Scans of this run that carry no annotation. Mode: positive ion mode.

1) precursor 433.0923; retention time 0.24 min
strong (>30%): 365.106 267.045
medium (5-30%): 366.111 268.047 203.053 177.012
weak (<5%): 367.110 365.050 347.100 254.827 196.864 165.015 147.004 140.069 138.907 135.002 104.993 80.949

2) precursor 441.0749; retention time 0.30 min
strong (>30%): 261.012 259.079 203.053 80.949
medium (5-30%): 439.143 263.007 225.033 205.069 204.055 177.000 135.003 116.992 96.923 82.945
weak (<5%): 365.105 262.128 195.012 164.999

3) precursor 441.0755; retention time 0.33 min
strong (>30%): 259.079 203.052 80.949
medium (5-30%): 439.143 262.128 261.013 260.086 244.122 225.033 216.126 204.056 135.004 82.946
weak (<5%): 424.178 263.059 145.044 116.989 98.919

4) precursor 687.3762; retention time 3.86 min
strong (>30%): 687.377
weak (<5%): 622.030

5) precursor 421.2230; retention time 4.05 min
strong (>30%): 421.222 149.026
medium (5-30%): 418.715 418.215 405.204 393.211 349.185 331.210 313.205 305.157 133.091

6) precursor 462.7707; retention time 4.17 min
strong (>30%): 287.055
medium (5-30%): 288.057 287.007
weak (<5%): 331.220 256.070

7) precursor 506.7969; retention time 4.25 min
strong (>30%): 481.264 449.239 437.229 393.210 349.186 133.086

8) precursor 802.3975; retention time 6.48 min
strong (>30%): 557.307 556.302 337.274
medium (5-30%): 802.401 766.373 604.327 586.315 568.307 558.310 539.297 538.295 478.295 338.276 220.039 170.084 152.072 140.071 122.059

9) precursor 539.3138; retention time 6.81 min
strong (>30%): 483.249
medium (5-30%): 484.252 337.274 146.982 104.108
weak (<5%): 539.313 509.777 503.332 502.330 502.263 474.204 473.200 439.221 338.278 337.204 184.074 164.992 86.097

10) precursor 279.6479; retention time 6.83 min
strong (>30%): 198.970 184.073 133.065 131.001 125.000 112.993 104.108
medium (5-30%): 228.981 216.980 199.977 190.964 180.959 162.949 154.942 149.011 136.934 118.919 86.098

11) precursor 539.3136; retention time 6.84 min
strong (>30%): 483.249 104.108
medium (5-30%): 537.302 484.251 337.271 146.982
weak (<5%): 539.312 521.341 509.778 503.329 502.334 473.197 439.224 338.280 337.203 319.193 184.071 86.095

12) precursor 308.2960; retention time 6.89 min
strong (>30%): 308.295
medium (5-30%): 193.124 98.061
weak (<5%): 149.015

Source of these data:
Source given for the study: food metagenome
MS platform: maXis
Sample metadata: material: food; method: C18 reverse phase, positive ESI, maXis Impact HD; extract: ethanol-water
Data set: GFOP - Food - Plate1-26;28
MassIVE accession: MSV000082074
